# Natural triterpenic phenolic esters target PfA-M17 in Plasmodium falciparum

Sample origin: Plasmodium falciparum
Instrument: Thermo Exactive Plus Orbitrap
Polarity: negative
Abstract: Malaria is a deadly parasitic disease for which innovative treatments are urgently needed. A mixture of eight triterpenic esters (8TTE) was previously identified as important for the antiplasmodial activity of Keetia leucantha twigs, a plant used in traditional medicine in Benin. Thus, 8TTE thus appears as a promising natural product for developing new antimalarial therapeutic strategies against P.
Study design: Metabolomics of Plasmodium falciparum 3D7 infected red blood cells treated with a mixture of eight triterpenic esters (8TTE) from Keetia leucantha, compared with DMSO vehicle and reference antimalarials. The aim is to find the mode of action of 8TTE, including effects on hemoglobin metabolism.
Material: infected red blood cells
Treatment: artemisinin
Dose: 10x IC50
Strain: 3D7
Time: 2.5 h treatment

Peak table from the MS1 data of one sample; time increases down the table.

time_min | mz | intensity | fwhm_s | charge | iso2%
16.59 | 440.311 | 5.3e5 | 7 | 1 | -
16.59 | 425.264 | 4.1e5 | 5 | 1 | -
16.59 | 279.206 | 4.1e5 | 7 | 1 | -
16.60 | 266.175 | 5.6e5 | 8 | 1 | -
16.65 | 272.185 | 7.0e5 | 13 | 1 | -
16.66 | 547.430 | 2.5e6 | 9 | 1 | 6
16.66 | 528.436 | 6.4e5 | 8 | 1 | 5
16.66 | 344.243 | 4.0e5 | 12 | 1 | -
16.67 | 302.195 | 5.6e5 | 14 | 1 | -
16.68 | 351.264 | 5.4e5 | 10 | - | -
16.69 | 545.415 | 6.4e5 | 8 | 1 | -
16.70 | 289.164 | 6.5e5 | 15 | 1 | -
16.73 | 314.196 | 1.5e6 | 9 | 1 | -
16.74 | 355.295 | 6.2e5 | 11 | 1 | -
16.75 | 345.274 | 4.9e5 | 13 | - | -
16.76 | 285.254 | 9.8e5 | 12 | 1 | -
16.76 | 258.133 | 5.4e5 | 8 | 1 | -
16.79 | 559.394 | 7.1e5 | 9 | 1 | 5
16.79 | 432.179 | 6.6e5 | 6 | 1 | 5
16.80 | 332.260 | 3.7e5 | 7 | - | -
16.81 | 533.415 | 4.4e5 | 8 | 1 | -
16.85 | 601.513 | 1.7e6 | 6 | 1 | 9
16.87 | 286.165 | 7.9e5 | 9 | 1 | -
16.89 | 300.246 | 8.0e5 | 6 | 1 | -
16.89 | 314.269 | 6.0e5 | 8 | 1 | -
16.89 | 544.431 | 5.6e5 | 7 | 1 | 6
16.90 | 459.378 | 2.0e6 | 7 | 1 | 4
16.90 | 445.363 | 4.1e5 | 9 | 1 | -
16.94 | 401.336 | 5.3e5 | 17 | 1 | -
16.96 | 445.697 | 1.0e6 | 6 | 2 | -
16.97 | 529.420 | 2.3e6 | 7 | 1 | 6
16.97 | 261.133 | 2.2e6 | 7 | 1 | 1
16.97 | 387.285 | 1.1e6 | 7 | 1 | 4
16.97 | 515.404 | 5.2e5 | 9 | 1 | -
16.98 | 264.136 | 5.8e5 | 11 | 1 | 37
16.98 | 388.269 | 3.7e5 | 10 | 1 | -
16.98 | 426.105 | 3.7e5 | 9 | 1 | -
16.99 | 429.368 | 2.6e6 | 15 | 1 | -
16.99 | 316.211 | 1.7e6 | 10 | 1 | -
17.00 | 252.196 | 6.8e5 | 8 | 1 | -
17.01 | 499.409 | 3.3e6 | 8 | 1 | 5
17.01 | 284.186 | 2.1e6 | 6 | 1 | -
17.02 | 278.175 | 8.0e5 | 9 | 1 | -
17.04 | 513.388 | 2.9e6 | 8 | 1 | 4
17.05 | 443.347 | 1.1e6 | 10 | 1 | 4
17.06 | 286.201 | 4.8e5 | 11 | 1 | -
17.07 | 531.399 | 6.0e5 | 10 | 1 | 8
17.10 | 318.190 | 4.5e5 | 9 | 1 | -
17.14 | 332.260 | 9.0e5 | 16 | 1 | -
17.14 | 497.394 | 8.5e5 | 7 | 1 | -
17.16 | 258.133 | 3.4e6 | 7 | 1 | -
17.16 | 483.415 | 1.1e6 | 6 | 1 | 5
17.16 | 284.257 | 8.7e5 | 8 | 1 | -
17.16 | 300.217 | 4.8e5 | 15 | 1 | -
17.16 | 487.300 | 4.6e5 | 6 | 1 | -
17.16 | 344.243 | 3.8e5 | 10 | 1 | -
17.17 | 397.305 | 3.7e6 | 8 | 1 | 2
17.17 | 513.425 | 3.7e5 | 9 | 1 | -
17.18 | 250.180 | 5.9e5 | 8 | 1 | -
17.18 | 337.285 | 4.6e5 | 9 | 1 | -
17.19 | 302.159 | 6.6e5 | 8 | 1 | -
17.20 | 256.154 | 1.2e6 | 21 | 1 | -
17.21 | 258.170 | 8.1e5 | 10 | 1 | -
17.29 | 368.183 | 6.5e5 | 7 | 1 | 33
17.30 | 332.206 | 2.5e6 | 7 | 1 | -
17.32 | 545.342 | 2.5e6 | 5 | 1 | 5
17.33 | 399.321 | 2.6e6 | 13 | 1 | 3
17.33 | 441.295 | 1.6e6 | 8 | 1 | 4
17.33 | 420.285 | 4.1e5 | 7 | 1 | -
17.33 | 371.253 | 3.7e5 | 8 | 1 | -
17.34 | 278.175 | 2.0e6 | 8 | 1 | -
17.34 | 425.264 | 1.9e6 | 5 | 1 | 3
17.34 | 552.436 | 1.5e6 | 6 | 1 | 6
17.34 | 338.196 | 1.1e6 | 7 | 1 | -
17.34 | 459.306 | 1.0e6 | 8 | 1 | -
17.34 | 491.311 | 1.0e6 | 5 | 1 | 5
17.34 | 339.300 | 8.4e5 | 14 | 1 | -
17.34 | 425.300 | 5.8e5 | 7 | 1 | -
17.34 | 271.238 | 5.2e5 | 14 | 1 | -
17.35 | 353.047 | 4.1e6 | 5 | 1 | 5
17.38 | 439.279 | 4.0e5 | 8 | 1 | -
17.39 | 353.279 | 2.8e6 | 7 | 1 | 2
17.40 | 422.301 | 8.6e5 | 5 | 1 | -
17.41 | 296.185 | 1.2e6 | 7 | 1 | -
17.44 | 260.149 | 1.5e6 | 6 | 1 | -
17.44 | 428.311 | 6.7e5 | 8 | 1 | -
17.44 | 262.165 | 5.2e5 | 12 | - | -
17.46 | 274.201 | 3.8e6 | 8 | 1 | -
17.46 | 302.232 | 5.4e5 | 8 | 1 | -
17.46 | 485.430 | 1.0e6 | 5 | 1 | -
17.46 | 493.363 | 6.2e5 | 6 | 1 | -
17.46 | 356.206 | 5.1e5 | 7 | 1 | -
17.46 | 480.415 | 5.1e5 | 6 | 1 | -
17.46 | 355.222 | 4.2e5 | 16 | 1 | -
17.46 | 515.404 | 3.7e5 | 6 | 1 | -
17.47 | 316.211 | 2.8e6 | 7 | 1 | -
17.47 | 332.260 | 2.2e6 | 6 | 1 | -
17.47 | 429.368 | 1.2e6 | 6 | 1 | -
17.47 | 266.211 | 7.7e5 | 6 | 1 | -
17.47 | 457.399 | 6.4e5 | 7 | 1 | -
17.47 | 331.264 | 4.7e5 | 6 | - | -
17.48 | 343.259 | 1.9e6 | 12 | 1 | -
17.48 | 443.347 | 5.2e5 | 7 | 1 | -
17.48 | 517.420 | 4.1e5 | 6 | 1 | -
17.49 | 314.196 | 2.6e6 | 8 | 1 | -
17.49 | 453.441 | 4.9e5 | 7 | 1 | -
17.49 | 264.136 | 4.0e5 | 7 | - | -
17.50 | 284.258 | 1.3e6 | 6 | 1 | -
17.52 | 284.186 | 3.5e6 | 6 | 1 | -
17.52 | 282.243 | 1.6e6 | 6 | 1 | -
17.54 | 310.237 | 4.0e5 | 6 | 1 | -
17.54 | 289.212 | 3.9e5 | 11 | - | -
17.55 | 564.436 | 5.6e5 | 7 | 1 | -
17.56 | 510.389 | 1.1e6 | 7 | 1 | -
17.56 | 316.175 | 9.7e5 | 8 | - | -
17.56 | 511.337 | 6.3e5 | 7 | 1 | -
17.56 | 434.301 | 4.3e5 | 8 | 1 | -
17.56 | 559.357 | 3.9e5 | 9 | - | -
17.56 | 453.275 | 3.9e5 | 4 | - | -
17.56 | 541.347 | 3.8e5 | 8 | 1 | -
17.57 | 441.332 | 2.0e6 | 7 | 1 | 4
17.57 | 424.089 | 1.1e6 | 7 | 1 | -
17.57 | 483.305 | 8.3e5 | 7 | 1 | -
17.57 | 523.337 | 4.0e5 | 8 | 1 | -
17.58 | 473.321 | 3.5e6 | 8 | 1 | 4
17.58 | 436.316 | 2.5e6 | 7 | 1 | 4
17.58 | 350.919 | 2.3e6 | 84 | - | -
17.58 | 400.232 | 9.0e5 | 8 | 1 | -
17.58 | 543.399 | 7.7e5 | 6 | 1 | -
17.58 | 278.115 | 6.3e5 | 6 | 1 | 35
17.58 | 386.253 | 6.2e5 | 8 | 1 | -
17.58 | 287.165 | 5.9e5 | 6 | - | -
17.58 | 466.327 | 4.6e5 | 6 | 1 | -
17.59 | 288.161 | 2.7e6 | 6 | 1 | -
17.59 | 385.269 | 2.3e6 | 8 | 1 | -
17.59 | 459.306 | 2.3e6 | 7 | 1 | 3
17.59 | 308.146 | 1.6e6 | 7 | 1 | -
17.59 | 525.352 | 1.1e6 | 7 | 1 | -
17.59 | 452.312 | 8.8e5 | 5 | 1 | 20
17.59 | 331.172 | 8.3e5 | 7 | - | -
17.59 | 402.248 | 6.8e5 | 8 | 1 | -
17.59 | 302.159 | 6.1e5 | 8 | 1 | -
17.59 | 413.353 | 4.9e5 | 6 | - | -
17.59 | 262.120 | 4.9e5 | 7 | - | -
17.59 | 456.342 | 4.1e5 | 9 | 1 | -
17.59 | 485.321 | 4.0e5 | 9 | 1 | -
17.60 | 439.280 | 1.8e6 | 7 | 1 | -
17.60 | 475.277 | 1.7e6 | 6 | 1 | -
17.61 | 522.352 | 7.8e5 | 6 | 1 | -
17.61 | 454.326 | 5.8e5 | 8 | - | -
17.61 | 540.363 | 5.0e5 | 8 | 1 | -
17.62 | 471.341 | 7.8e5 | 7 | 1 | -
17.62 | 287.196 | 5.1e5 | 10 | - | -
17.62 | 457.326 | 2.2e6 | 7 | 1 | 4
17.62 | 340.248 | 5.3e5 | 6 | 1 | -
17.62 | 467.310 | 5.2e5 | 8 | 1 | -
17.62 | 484.337 | 3.9e5 | 8 | 1 | -
17.63 | 526.420 | 1.8e6 | 7 | 1 | 6
17.63 | 425.301 | 4.9e5 | 8 | 1 | -
17.64 | 299.269 | 1.9e6 | 11 | 1 | -
17.64 | 258.170 | 9.5e5 | 9 | - | -
17.64 | 423.285 | 9.2e5 | 6 | 1 | -
17.64 | 566.451 | 7.2e5 | 11 | 1 | -
17.64 | 515.332 | 6.0e5 | 12 | 1 | -
17.64 | 442.280 | 5.6e5 | 5 | 1 | -
17.64 | 513.352 | 4.1e5 | 9 | 1 | -
17.65 | 359.290 | 3.7e6 | 11 | 1 | 2
17.65 | 306.191 | 1.9e6 | 17 | - | -
17.65 | 286.165 | 8.9e5 | 13 | 1 | -
17.65 | 253.155 | 8.4e5 | 6 | 1 | -
17.65 | 296.258 | 4.4e5 | 6 | 1 | -
17.65 | 636.493 | 4.3e5 | 5 | 1 | -
17.66 | 358.259 | 6.0e5 | 6 | 1 | -
17.67 | 300.217 | 8.9e5 | 9 | 1 | -
17.67 | 545.415 | 4.2e5 | 6 | 1 | -
17.68 | 507.342 | 2.8e6 | 7 | 1 | 4
17.68 | 353.280 | 2.3e6 | 6 | 1 | -
17.68 | 460.290 | 7.6e5 | 5 | 1 | -
17.69 | 469.363 | 5.3e5 | 9 | 1 | -
17.71 | 488.285 | 3.3e6 | 5 | 1 | 4
17.71 | 368.243 | 6.6e5 | 8 | 1 | -
17.71 | 262.180 | 4.2e5 | 9 | 1 | -
17.73 | 332.170 | 1.7e6 | 6 | 1 | -
17.73 | 270.207 | 1.4e6 | 11 | 1 | -
17.73 | 485.285 | 6.1e5 | 7 | - | -
17.73 | 501.316 | 4.0e5 | 7 | 1 | -
17.73 | 527.295 | 3.9e5 | 6 | 1 | -
17.74 | 308.126 | 2.9e6 | 6 | 1 | 32
17.74 | 515.295 | 1.3e6 | 5 | 1 | -
17.74 | 502.348 | 1.2e6 | 5 | 1 | -
17.74 | 264.159 | 1.1e6 | 7 | 1 | -
17.74 | 432.259 | 9.7e5 | 7 | 1 | -
17.74 | 271.154 | 7.9e5 | 10 | 1 | -
17.74 | 324.180 | 6.4e5 | 7 | 1 | -
17.74 | 383.290 | 6.1e5 | 10 | 1 | -
17.74 | 446.238 | 5.4e5 | 7 | 1 | -
17.75 | 460.254 | 5.5e5 | 4 | 1 | -
17.76 | 385.306 | 2.0e6 | 10 | 1 | -
17.76 | 487.301 | 4.2e5 | 6 | 1 | -
17.77 | 458.358 | 4.2e5 | 7 | 1 | -
17.78 | 292.175 | 2.9e6 | 3 | - | -
17.80 | 268.154 | 9.6e5 | 6 | 1 | -
17.81 | 282.206 | 1.3e6 | 7 | 1 | -
17.81 | 355.259 | 4.1e5 | 11 | 1 | -
17.82 | 343.259 | 2.4e6 | 13 | 1 | -
17.83 | 526.384 | 1.2e6 | 8 | 1 | -
17.83 | 282.243 | 1.1e6 | 6 | 1 | -
17.84 | 344.243 | 5.7e5 | 7 | 1 | -
17.84 | 335.209 | 5.6e5 | 9 | 1 | 34
17.84 | 408.274 | 4.4e5 | 6 | 1 | -
17.85 | 351.264 | 1.9e6 | 6 | 1 | -
17.85 | 427.316 | 1.7e6 | 5 | 1 | -
17.85 | 399.321 | 1.4e6 | 20 | 1 | -
17.85 | 360.238 | 1.3e6 | 5 | 1 | -
17.85 | 299.233 | 8.8e5 | 17 | - | -
17.85 | 411.321 | 4.6e5 | 6 | 1 | -
17.85 | 340.248 | 4.2e5 | 9 | 1 | -
17.86 | 600.493 | 2.4e6 | 5 | 1 | 7
17.86 | 573.409 | 1.9e6 | 6 | 1 | 7
17.86 | 353.279 | 1.6e6 | 7 | 1 | -
17.86 | 284.186 | 1.4e6 | 5 | 1 | -
17.86 | 270.134 | 1.1e6 | 6 | 1 | -
17.86 | 547.430 | 9.0e5 | 5 | 1 | -
17.86 | 581.451 | 6.0e5 | 6 | 1 | -
17.86 | 453.368 | 5.4e5 | 9 | 1 | -
17.86 | 640.560 | 5.1e5 | 5 | 1 | -
17.86 | 320.206 | 4.5e5 | 10 | - | -
17.86 | 339.300 | 4.0e5 | 16 | - | -
17.86 | 369.274 | 3.9e5 | 7 | - | -
17.87 | 533.415 | 1.6e6 | 5 | 1 | -
17.87 | 260.149 | 1.3e6 | 7 | 1 | -
17.87 | 406.277 | 6.9e5 | 6 | 1 | -
17.87 | 545.415 | 4.8e5 | 5 | 1 | -
17.87 | 362.270 | 4.7e5 | 6 | - | -
17.87 | 459.378 | 4.5e5 | 7 | 1 | -
17.87 | 558.446 | 4.0e5 | 9 | - | -
17.88 | 601.513 | 9.0e5 | 4 | 1 | -
17.88 | 384.237 | 8.6e5 | 4 | 1 | -
17.88 | 530.404 | 3.9e5 | 5 | - | -
17.90 | 557.414 | 2.4e6 | 6 | 1 | 6
17.90 | 599.461 | 9.7e5 | 5 | 1 | -
17.90 | 301.212 | 9.5e5 | 9 | 1 | -
17.90 | 509.430 | 6.2e5 | 4 | 1 | 19
17.90 | 598.477 | 3.9e5 | 12 | - | -
17.91 | 585.518 | 1.7e6 | 4 | 1 | 7
17.91 | 529.420 | 1.6e6 | 15 | 1 | -
17.91 | 545.451 | 4.1e5 | 6 | - | -
17.91 | 297.217 | 4.1e5 | 13 | - | -
17.92 | 514.409 | 1.9e6 | 5 | 1 | -
17.92 | 531.435 | 1.6e6 | 7 | 1 | -
17.92 | 597.409 | 1.2e6 | 4 | 1 | -
17.92 | 289.164 | 1.1e6 | 8 | 1 | -
17.92 | 526.456 | 8.6e5 | 6 | 1 | -
17.92 | 344.206 | 8.2e5 | 8 | - | -
17.92 | 583.466 | 7.5e5 | 7 | 1 | -
17.92 | 460.362 | 5.8e5 | 8 | - | -
17.92 | 304.175 | 5.6e5 | 8 | - | -
17.92 | 624.565 | 4.6e5 | 6 | 1 | -
17.92 | 496.399 | 4.1e5 | 5 | - | -
17.93 | 584.498 | 3.6e6 | 7 | 1 | 7
17.93 | 443.383 | 3.1e6 | 7 | 1 | -
17.93 | 511.409 | 2.3e6 | 6 | 1 | -
17.93 | 514.456 | 2.0e6 | 5 | 1 | -
17.93 | 390.282 | 1.5e6 | 8 | 1 | -
17.93 | 366.261 | 1.3e6 | 8 | - | -
17.93 | 591.505 | 9.1e5 | 5 | 1 | -
17.93 | 555.435 | 8.5e5 | 5 | 1 | -
17.93 | 389.286 | 8.0e5 | 8 | 1 | 37
17.93 | 543.399 | 7.2e5 | 7 | 1 | -
17.93 | 568.503 | 6.9e5 | 6 | 1 | -
17.93 | 499.410 | 6.7e5 | 11 | 1 | -
17.93 | 285.252 | 5.7e5 | 7 | - | -
17.93 | 458.347 | 5.5e5 | 7 | 1 | -
17.93 | 326.232 | 5.4e5 | 7 | - | -
17.93 | 482.203 | 5.0e5 | 7 | - | -
17.93 | 582.482 | 4.8e5 | 6 | 1 | -
17.93 | 380.246 | 4.5e5 | 6 | - | -
17.93 | 598.440 | 4.0e5 | 7 | - | -
17.94 | 541.347 | 2.7e6 | 6 | 1 | 4
17.94 | 528.435 | 7.7e5 | 6 | 1 | -
17.94 | 458.274 | 4.4e5 | 4 | - | -
17.94 | 302.159 | 4.2e5 | 8 | - | -
17.94 | 320.234 | 4.2e5 | 7 | - | -
17.95 | 527.404 | 3.4e6 | 6 | 1 | 5
17.95 | 255.123 | 1.9e6 | 4 | 1 | -
17.95 | 653.555 | 1.1e6 | 6 | 1 | -
17.95 | 344.279 | 8.7e5 | 7 | - | -
17.95 | 285.254 | 6.4e5 | 4 | - | -
17.95 | 252.196 | 4.3e5 | 6 | - | -
17.96 | 497.430 | 3.4e6 | 10 | 1 | -
17.96 | 542.451 | 2.5e6 | 6 | 1 | -
17.96 | 289.211 | 1.9e6 | 7 | 1 | -
17.96 | 543.435 | 1.8e6 | 6 | 1 | -
17.96 | 542.378 | 1.1e6 | 8 | 1 | -
17.96 | 541.383 | 9.6e5 | 4 | 1 | 35
17.96 | 499.446 | 5.5e5 | 8 | 1 | -
17.96 | 487.300 | 4.9e5 | 10 | 1 | -
17.96 | 499.337 | 4.3e5 | 6 | - | -
17.96 | 516.424 | 4.1e5 | 7 | - | -
17.96 | 428.311 | 4.1e6 | 7 | 1 | -
17.96 | 527.440 | 4.1e6 | 4 | 1 | 6
17.96 | 258.170 | 3.0e6 | 7 | 1 | -
17.96 | 282.171 | 1.3e6 | 7 | 1 | -
17.96 | 515.295 | 7.7e5 | 8 | 1 | -
17.96 | 522.352 | 5.4e5 | 7 | 1 | -
17.97 | 317.206 | 3.8e6 | 6 | 1 | -
17.97 | 485.285 | 3.1e6 | 6 | 1 | -
17.97 | 257.186 | 1.8e6 | 8 | 1 | -
17.97 | 485.357 | 1.3e6 | 4 | 1 | -
17.97 | 501.316 | 7.0e5 | 6 | 1 | -
17.97 | 500.332 | 5.7e5 | 6 | 1 | -
17.97 | 424.153 | 3.9e5 | 4 | - | -
17.97 | 284.128 | 3.8e5 | 7 | - | -
17.98 | 553.456 | 2.9e6 | 6 | 1 | -
17.98 | 508.410 | 1.3e6 | 7 | 1 | -
17.98 | 466.326 | 1.2e6 | 4 | 1 | -
17.98 | 318.190 | 9.1e5 | 8 | 1 | -
17.98 | 511.373 | 6.4e5 | 5 | 1 | -
17.98 | 492.415 | 5.5e5 | 7 | 1 | -
17.98 | 489.316 | 5.5e5 | 9 | 1 | -
17.98 | 345.238 | 5.3e5 | 19 | - | -
17.98 | 501.352 | 4.0e5 | 4 | - | -
17.98 | 587.461 | 3.7e5 | 13 | 1 | -
17.99 | 328.211 | 2.5e6 | 7 | 1 | -
17.99 | 511.336 | 1.7e6 | 5 | 1 | -
17.99 | 524.404 | 3.8e5 | 8 | - | -
18.00 | 471.305 | 3.8e6 | 5 | 1 | 4
18.00 | 471.342 | 2.6e6 | 5 | 1 | -
18.00 | 447.296 | 5.5e5 | 5 | 1 | -
18.01 | 356.243 | 9.9e5 | 6 | 1 | -
18.01 | 523.373 | 3.9e5 | 6 | - | -
18.02 | 411.321 | 4.3e5 | 8 | 1 | -
18.03 | 316.211 | 3.9e6 | 6 | 1 | -
18.03 | 457.326 | 3.1e6 | 4 | 1 | -
18.03 | 565.456 | 2.8e6 | 6 | 1 | 5
18.03 | 383.290 | 1.1e6 | 8 | 1 | -
18.03 | 264.136 | 8.2e5 | 5 | - | -
18.03 | 452.311 | 7.1e5 | 4 | - | -
18.03 | 387.285 | 5.3e5 | 19 | - | -
18.03 | 469.362 | 5.0e5 | 8 | - | -
18.03 | 275.185 | 4.1e5 | 6 | - | -
18.04 | 368.242 | 4.8e5 | 6 | - | -
18.04 | 388.269 | 4.6e5 | 6 | 1 | -
18.05 | 369.274 | 6.5e5 | 6 | 1 | -
18.06 | 301.175 | 5.0e5 | 6 | - | -
18.08 | 507.342 | 3.3e6 | 6 | 1 | -
18.08 | 253.191 | 1.5e6 | 7 | 1 | -
18.09 | 450.296 | 3.4e6 | 6 | 1 | -
18.10 | 465.294 | 6.0e5 | 5 | 1 | -
18.10 | 585.409 | 5.5e5 | 4 | 1 | -
18.11 | 525.352 | 2.4e6 | 7 | 1 | 5
18.11 | 469.290 | 1.9e6 | 7 | 1 | -
18.11 | 526.384 | 1.9e6 | 8 | 1 | 6
18.11 | 539.331 | 8.2e5 | 8 | 1 | -
18.11 | 636.493 | 4.6e5 | 8 | 1 | -
18.11 | 499.300 | 2.0e6 | 8 | 1 | -
18.11 | 540.363 | 1.8e6 | 7 | 1 | -
18.11 | 308.146 | 1.4e6 | 7 | 1 | -
18.11 | 480.342 | 7.7e5 | 6 | 1 | -
18.11 | 261.169 | 7.4e5 | 7 | 1 | -
18.11 | 498.353 | 3.7e5 | 13 | - | -
18.12 | 475.277 | 3.9e6 | 6 | 1 | 4
18.12 | 473.321 | 2.8e6 | 14 | 1 | 5
18.12 | 300.180 | 2.2e6 | 7 | 1 | -
18.12 | 287.196 | 1.7e6 | 6 | 1 | -
18.12 | 399.357 | 1.4e6 | 7 | 1 | -
18.12 | 459.305 | 7.0e5 | 9 | 1 | -
18.12 | 454.325 | 6.4e5 | 8 | 1 | -
18.12 | 556.357 | 5.8e5 | 13 | 1 | -
18.12 | 413.356 | 5.7e5 | 5 | - | -
18.12 | 472.289 | 5.6e5 | 4 | 1 | -
18.12 | 510.352 | 4.2e5 | 8 | 1 | -
18.12 | 288.161 | 3.8e5 | 6 | - | -
18.13 | 511.409 | 3.8e6 | 7 | 1 | 5
18.13 | 523.336 | 2.5e6 | 5 | 1 | 4
18.13 | 513.352 | 8.6e5 | 20 | 1 | -
18.13 | 262.120 | 6.2e5 | 7 | - | -
18.13 | 497.321 | 6.0e5 | 8 | 1 | -
18.14 | 443.311 | 1.8e6 | 6 | 1 | -
18.14 | 424.089 | 1.3e6 | 8 | 1 | -
18.14 | 310.165 | 1.2e6 | 6 | 1 | -
18.14 | 439.280 | 3.9e5 | 9 | 1 | -
18.15 | 471.305 | 3.3e6 | 6 | 1 | 4
18.15 | 434.301 | 2.6e6 | 6 | 1 | -
18.15 | 484.337 | 1.9e6 | 7 | 1 | 5
18.15 | 470.321 | 1.6e6 | 8 | 1 | -
18.15 | 332.168 | 1.4e6 | 8 | 1 | -
18.15 | 254.139 | 1.2e6 | 6 | 1 | -
18.15 | 256.227 | 7.5e5 | 6 | 1 | -
18.15 | 553.347 | 7.1e5 | 4 | 1 | -
18.15 | 400.232 | 6.9e5 | 11 | - | -
18.15 | 537.352 | 6.9e5 | 12 | 1 | 21
18.15 | 524.368 | 6.6e5 | 29 | 1 | -
18.15 | 331.171 | 5.5e5 | 8 | - | -
18.15 | 580.431 | 5.3e5 | 8 | 1 | -
18.15 | 441.295 | 5.1e5 | 24 | 1 | -
18.15 | 538.347 | 4.6e5 | 8 | 1 | -
18.15 | 526.347 | 4.6e5 | 9 | - | -
18.15 | 481.290 | 3.9e5 | 4 | 1 | -
18.15 | 566.451 | 3.7e5 | 20 | - | -
